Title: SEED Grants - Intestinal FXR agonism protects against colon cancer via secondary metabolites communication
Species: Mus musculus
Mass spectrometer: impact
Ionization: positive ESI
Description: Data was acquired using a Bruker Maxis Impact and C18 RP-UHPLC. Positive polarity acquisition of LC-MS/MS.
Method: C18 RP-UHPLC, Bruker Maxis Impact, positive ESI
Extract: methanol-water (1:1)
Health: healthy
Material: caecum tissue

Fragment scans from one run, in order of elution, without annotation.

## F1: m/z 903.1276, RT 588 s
# Moderate, 5-20%
389.2537,447.2932,505.3364,563.3735,621.4226,679.4620,737.4996,795.5480
# Intense, 20-100%
233.1742,903.1263

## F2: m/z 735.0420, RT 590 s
# Intense, 20-100%
438.2900,447.2945,467.3103,496.3320,505.3369,525.3512,554.3744,563.3779,621.4201,679.4638

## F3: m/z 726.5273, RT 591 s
# Intense, 20-100%
108.0860,117.0913,157.1229,175.1321,233.1763,291.2156,447.2988,505.3334,563.3751,679.4598

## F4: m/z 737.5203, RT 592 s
# Intense, 20-100%
117.0910,438.2911,447.2962,467.3108,496.3319,505.3378,525.3511,563.3762,621.4229,679.4615

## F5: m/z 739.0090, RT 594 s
# Intense, 20-100%
409.2688,438.2880,447.2933,467.3096,496.3309,505.3361,525.3511,583.3955,737.5051,739.0068

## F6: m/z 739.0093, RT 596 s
# Intense, 20-100%
409.2674,438.2886,447.2974,467.3092,496.3299,505.3375,525.3530,563.3770,737.5054,739.0086

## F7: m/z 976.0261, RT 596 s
# Intense, 20-100%
117.0896,157.1236,175.1324,233.1742,496.3286,583.3900,621.4164,737.5023,853.5869,911.6253

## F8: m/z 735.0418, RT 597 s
# Intense, 20-100%
233.1770,438.2890,447.2971,467.3092,496.3308,505.3366,525.3521,554.3737,621.4219,679.4628

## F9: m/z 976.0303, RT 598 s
# Intense, 20-100%
117.0920,175.1327,233.1750,505.3348,554.3662,621.4186,670.4554,737.5024,795.5419,853.5844

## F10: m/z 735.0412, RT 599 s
# Intense, 20-100%
438.2901,447.2950,467.3098,496.3311,505.3366,525.3520,554.3740,563.3815,641.4353,679.4617

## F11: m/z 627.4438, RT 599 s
# Intense, 20-100%
351.2267,389.2516,409.2734,447.2969,448.2955,467.3107,505.3295,563.3814,621.4235,625.4816

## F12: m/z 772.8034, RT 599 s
# Intense, 20-100%
117.0908,175.1320,233.1724,467.3088,505.3355,563.3841,583.4057,621.4219,651.4264,737.5075

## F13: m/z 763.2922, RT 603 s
# Intense, 20-100%
117.0913,175.1340,233.1769,380.2455,447.2950,496.3274,525.3596,603.4109,621.4273,737.5015

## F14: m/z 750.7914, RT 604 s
# Intense, 20-100%
447.2975,467.3090,496.3272,505.3351,525.3513,554.3739,583.3989,621.4235,641.4389,738.4995

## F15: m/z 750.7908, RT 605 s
# Intense, 20-100%
117.0903,157.1239,233.1763,438.2891,447.2984,496.3348,505.3383,554.3698,679.4594,737.5079

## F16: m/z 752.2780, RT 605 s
# Intense, 20-100%
175.1343,233.1765,313.1980,438.2938,496.3340,505.3363,525.3527,583.4036,679.4637,737.5067

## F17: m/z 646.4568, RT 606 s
# Intense, 20-100%
115.0743,117.0951,233.1790,389.2524,438.7986,447.2974,505.3369,563.3829,603.4032,621.4215

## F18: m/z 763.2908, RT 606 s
# Intense, 20-100%
117.0927,175.1330,233.1747,389.2539,409.2679,467.3154,505.3390,563.3771,612.4152,737.5052

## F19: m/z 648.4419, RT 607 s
# Moderate, 5-20%
175.1348,389.2523,448.3013,563.3760,564.3765
# Intense, 20-100%
438.2876,447.2929,505.3281,621.4233,648.4450

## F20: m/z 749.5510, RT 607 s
# Intense, 20-100%
117.0920,175.1319,233.1752,447.2929,496.3304,505.3369,563.3777,612.4191,679.4630,737.5101

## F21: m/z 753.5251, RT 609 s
# Intense, 20-100%
175.1333,447.2932,467.3081,496.3352,505.3388,525.3473,563.3771,679.4609,738.5054,753.5161

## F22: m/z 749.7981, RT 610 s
# Intense, 20-100%
175.1345,233.1764,438.2907,447.2951,487.3268,496.3326,505.3375,525.3513,679.4673,737.5035

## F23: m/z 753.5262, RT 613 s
# Intense, 20-100%
175.1320,409.2700,438.2862,467.3109,467.8105,505.3368,525.3514,641.4365,737.5088,753.5152

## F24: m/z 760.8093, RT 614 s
# Intense, 20-100%
117.0918,175.1320,233.1749,291.2198,447.2980,505.3383,525.3487,641.4404,723.4854,737.4985

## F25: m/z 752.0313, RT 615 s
# Intense, 20-100%
117.0911,175.1332,233.1754,447.2986,467.3120,496.3326,505.3384,563.3785,583.3927,737.5041

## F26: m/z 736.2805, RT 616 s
# Intense, 20-100%
409.2682,438.2888,447.2947,467.3101,496.3318,505.3363,525.3517,563.3803,621.4214,679.4634

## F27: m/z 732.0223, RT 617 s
# Intense, 20-100%
117.0905,175.1340,233.1761,389.2498,438.2870,447.2970,505.3364,563.3788,621.4213,679.4621

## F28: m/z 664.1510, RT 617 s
# Intense, 20-100%
117.0918,136.0614,389.2528,409.2638,447.2962,467.3066,496.8423,505.3352,563.3789,621.4216

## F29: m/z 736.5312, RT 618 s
# Intense, 20-100%
409.2676,438.2890,447.2946,496.3311,505.3360,525.3533,554.3745,563.3762,583.3924,679.4625

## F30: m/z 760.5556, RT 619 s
# Intense, 20-100%
117.0897,175.1332,233.1765,438.2864,447.2953,491.3214,496.3313,554.3755,563.3762,737.5013
